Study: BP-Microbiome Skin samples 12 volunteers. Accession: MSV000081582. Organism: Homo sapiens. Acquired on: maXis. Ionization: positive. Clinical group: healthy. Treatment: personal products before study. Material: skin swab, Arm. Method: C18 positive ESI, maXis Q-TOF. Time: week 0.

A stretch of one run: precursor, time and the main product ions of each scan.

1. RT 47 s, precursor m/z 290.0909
# m/z (Th)	abundance
101.061	667
113.069	157
136.952	629
179.077	602
190.004	148
206.993	509
214.071	463
236.899	593
244.082	583
254.901	315
256.787	398
262.093	1000
272.159	481
273.109	417
290.090	370

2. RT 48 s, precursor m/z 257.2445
# m/z (Th)	abundance
103.073	49
111.080	324
115.073	249
127.147	222
145.120	297
185.919	135
198.082	351
203.181	227
223.060	238
227.260	184
237.223	232
237.928	297
239.039	378
239.149	308
240.153	449
246.957	178
257.247	1000

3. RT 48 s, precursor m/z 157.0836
# m/z (Th)	abundance
94.959	172
95.971	160
112.086	193
113.962	120
116.966	120
157.084	1000

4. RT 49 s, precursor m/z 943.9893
# m/z (Th)	abundance
228.120	322
381.950	124
392.819	343
405.048	227
478.557	194
507.949	161
536.912	157
581.923	149
601.886	95
621.924	174
630.695	124
643.021	107
709.465	260
721.893	240
734.984	169
798.026	227
834.836	107
839.040	107
863.008	145
870.763	124
902.005	141
943.995	1000

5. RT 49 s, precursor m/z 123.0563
# m/z (Th)	abundance
79.016	696
82.027	278
83.045	206
88.024	423
90.993	160
91.035	371
92.094	119
95.050	237
96.078	325
100.032	587
102.038	340
105.054	294
109.042	340
111.038	376
123.056	1000

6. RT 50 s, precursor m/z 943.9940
# m/z (Th)	abundance
228.116	281
228.142	191
228.181	95
229.122	161
293.207	206
334.112	176
378.017	231
483.873	211
485.759	151
500.877	216
537.829	106
558.958	281
633.944	216
657.967	166
672.126	90
736.904	261
809.404	216
830.494	271
845.964	106
919.963	281
923.234	201
943.984	1000

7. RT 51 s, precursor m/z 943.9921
# m/z (Th)	abundance
174.031	200
228.115	276
269.847	148
428.819	86
474.105	121
543.894	138
561.169	97
592.970	110
612.880	148
644.433	200
659.064	100
700.854	97
702.787	121
705.953	138
713.128	138
739.085	110
750.009	293
864.573	131
893.974	128
916.143	121
922.013	145
943.988	1000

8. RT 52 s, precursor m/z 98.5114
# m/z (Th)	abundance
80.937	384
87.001	598
88.023	500
96.010	1000

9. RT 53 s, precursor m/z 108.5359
# m/z (Th)	abundance
81.070	861
96.009	972
97.031	1000

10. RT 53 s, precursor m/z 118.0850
# m/z (Th)	abundance
101.023	167
102.055	263
107.024	299
118.084	1000

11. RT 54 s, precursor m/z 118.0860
# m/z (Th)	abundance
99.041	208
101.075	247
102.052	351
118.084	1000

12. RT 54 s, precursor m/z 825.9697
# m/z (Th)	abundance
125.029	378
228.116	465
299.933	449
336.894	307
398.029	331
416.920	417
450.033	417
469.903	457
478.018	354
479.092	346
524.779	433
530.867	417
627.051	346
641.247	323
653.437	315
664.315	378
668.801	417
693.931	559
722.833	354
745.862	378
769.610	315
825.972	1000

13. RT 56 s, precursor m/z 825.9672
# m/z (Th)	abundance
266.873	113
267.923	166
272.052	191
285.917	173
289.085	180
322.058	163
323.962	219
335.884	145
347.099	113
449.931	163
499.165	163
515.093	117
630.864	124
675.831	138
690.922	138
693.958	177
695.922	166
734.843	187
753.973	148
790.982	117
822.042	134
825.962	1000

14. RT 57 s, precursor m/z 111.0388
# m/z (Th)	abundance
79.020	615
87.006	548
87.069	207
87.108	156
88.022	207
89.896	326
90.896	274
96.010	422
97.028	1000
99.012	904
100.931	207
111.040	526

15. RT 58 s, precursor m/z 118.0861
# m/z (Th)	abundance
99.041	291
106.020	364
118.084	1000

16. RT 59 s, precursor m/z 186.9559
# m/z (Th)	abundance
123.045	434
126.946	416
145.959	389
146.031	469
146.064	858
157.994	265
160.073	363
162.008	451
163.113	1000
163.964	451
169.957	319

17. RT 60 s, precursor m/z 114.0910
# m/z (Th)	abundance
96.959	192
114.089	1000

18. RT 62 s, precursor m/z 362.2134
# m/z (Th)	abundance
95.089	286
157.081	557
203.799	32
209.034	303
228.118	1000
228.149	303
229.125	76
230.058	178
244.025	216
248.063	292
251.072	265
290.053	249
293.908	319
306.068	216
308.054	351
319.064	173
328.032	292
335.192	232
339.219	108
360.107	378

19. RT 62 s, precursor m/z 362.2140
# m/z (Th)	abundance
157.079	366
225.113	228
226.763	71
228.119	1000
229.122	123
229.143	123
230.146	168
250.062	190
260.049	172
260.858	78
266.179	90
266.263	168
268.060	138
280.977	112
302.113	254
360.081	93
360.349	127

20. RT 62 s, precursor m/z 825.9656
# m/z (Th)	abundance
228.121	682
243.054	442
261.918	496
263.910	389
340.901	398
356.923	708
368.008	363
412.996	540
469.933	460
473.694	513
495.030	381
500.201	460
535.871	442
566.768	566
648.714	451
665.135	682
686.530	442
692.015	416
717.290	372
717.956	389
780.540	522
825.960	1000

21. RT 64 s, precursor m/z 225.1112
# m/z (Th)	abundance
95.083	266
97.857	344
101.057	289
109.102	165
113.962	316
141.955	188
148.977	234
153.054	316
159.968	417
161.970	206
162.008	248
163.077	367
178.040	266
181.018	225
183.027	41
183.086	225
184.975	248
185.023	225
191.148	64
202.973	216
214.079	124
225.111	1000

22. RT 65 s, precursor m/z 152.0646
# m/z (Th)	abundance
133.952	519
135.104	649
136.109	427
148.051	382
150.078	565
152.064	1000

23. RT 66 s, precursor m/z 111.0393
# m/z (Th)	abundance
79.019	500
89.037	482
96.010	1000
97.027	597
99.014	447
99.080	114
101.988	96

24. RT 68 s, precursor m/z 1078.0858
# m/z (Th)	abundance
157.083	1000
157.109	178
159.965	161
543.973	117
551.118	154
623.998	78
664.141	85
722.539	85
730.082	93
784.789	122
872.840	117
879.484	122
884.862	100
923.070	100
929.671	100
940.967	117
943.984	90
959.959	90
1006.980	112
1031.222	88
1056.934	120
1072.905	93

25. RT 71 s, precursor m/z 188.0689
# m/z (Th)	abundance
118.967	230
123.116	280
134.966	323
144.063	304
144.099	342
145.079	217
146.061	366
162.008	317
166.966	130
169.162	211
171.065	248
171.099	248
181.034	373
188.068	1000

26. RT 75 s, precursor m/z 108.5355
# m/z (Th)	abundance
87.004	910
90.036	410
90.949	744
97.033	1000
98.014	974
100.098	282
100.114	244

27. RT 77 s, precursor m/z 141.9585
# m/z (Th)	abundance
81.940	377
82.024	602
83.020	1000
83.033	173
97.029	296
97.102	541
97.967	561
100.959	612
113.969	377
117.961	357
125.098	602

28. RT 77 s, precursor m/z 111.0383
# m/z (Th)	abundance
87.002	589
88.024	1000
90.948	669
94.093	464
97.027	544
98.888	277
99.014	964
102.028	223
102.875	393

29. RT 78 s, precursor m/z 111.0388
# m/z (Th)	abundance
87.005	807
88.022	663
90.015	711
99.017	1000

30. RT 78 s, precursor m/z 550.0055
# m/z (Th)	abundance
115.957	296
133.967	407
247.944	398
248.916	389
269.213	352
275.100	407
298.008	417
321.933	287
415.913	546
432.751	213
453.963	380
470.977	454
492.278	435
501.210	417
509.177	370
517.988	435
519.265	491
526.992	815
527.512	472
527.999	352
538.504	1000
545.945	213
